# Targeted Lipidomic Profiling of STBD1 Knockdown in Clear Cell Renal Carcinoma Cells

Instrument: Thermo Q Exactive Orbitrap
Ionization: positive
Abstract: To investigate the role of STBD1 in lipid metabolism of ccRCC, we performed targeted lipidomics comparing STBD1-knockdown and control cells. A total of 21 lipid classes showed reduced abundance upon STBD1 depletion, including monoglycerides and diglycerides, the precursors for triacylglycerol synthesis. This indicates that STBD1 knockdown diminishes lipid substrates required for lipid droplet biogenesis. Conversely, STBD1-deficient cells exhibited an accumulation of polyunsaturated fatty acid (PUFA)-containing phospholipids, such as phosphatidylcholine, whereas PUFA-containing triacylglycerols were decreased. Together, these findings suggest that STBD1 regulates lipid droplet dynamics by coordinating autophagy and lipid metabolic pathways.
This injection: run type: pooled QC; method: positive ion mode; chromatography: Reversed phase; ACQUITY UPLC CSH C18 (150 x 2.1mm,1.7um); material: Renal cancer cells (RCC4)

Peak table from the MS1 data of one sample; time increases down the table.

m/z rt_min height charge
526.4319 16.58 1.9e5 -
923.7460 16.58 1.7e5 -
512.4163 16.58 1.5e5 -
384.3339 16.58 1.5e5 -
975.7632 16.58 1.3e5 -
237.1845 16.58 1.1e5 -
1031.8821 16.58 1.0e5 -
277.2158 16.58 9.9e4 -
271.2267 16.58 9.7e4 -
791.8095 16.58 9.2e4 -
265.1791 16.58 8.8e4 -
758.2220 16.58 8.4e4 -
686.2016 16.58 7.9e4 -
666.5080 16.58 7.8e4 -
906.8477 16.60 7.9e5 1
549.4878 16.60 7.8e5 1
908.8612 16.60 7.7e5 1
897.7326 16.60 7.3e5 1
1740.5253 16.60 6.9e5 1
932.8646 16.60 6.8e5 1
940.8324 16.60 6.1e5 1
867.8195 16.60 6.0e5 -
966.8483 16.60 5.7e5 1
871.7151 16.60 5.4e5 1
944.8650 16.60 5.3e5 1
986.9109 16.60 5.0e5 1
313.2731 16.60 4.2e5 -
1767.5459 16.60 3.9e5 -
339.2890 16.60 3.1e5 -
845.7000 16.60 2.9e5 -
913.7000 16.60 2.0e5 -
939.7161 16.60 1.8e5 -
614.4843 16.60 1.6e5 -
384.3469 16.60 1.5e5 -
206.1894 16.60 1.4e5 -
283.1747 16.60 1.3e5 -
425.1970 16.60 1.1e5 -
579.5346 16.63 7.8e5 -
580.5381 16.63 5.2e5 -
575.5037 16.63 5.0e5 1
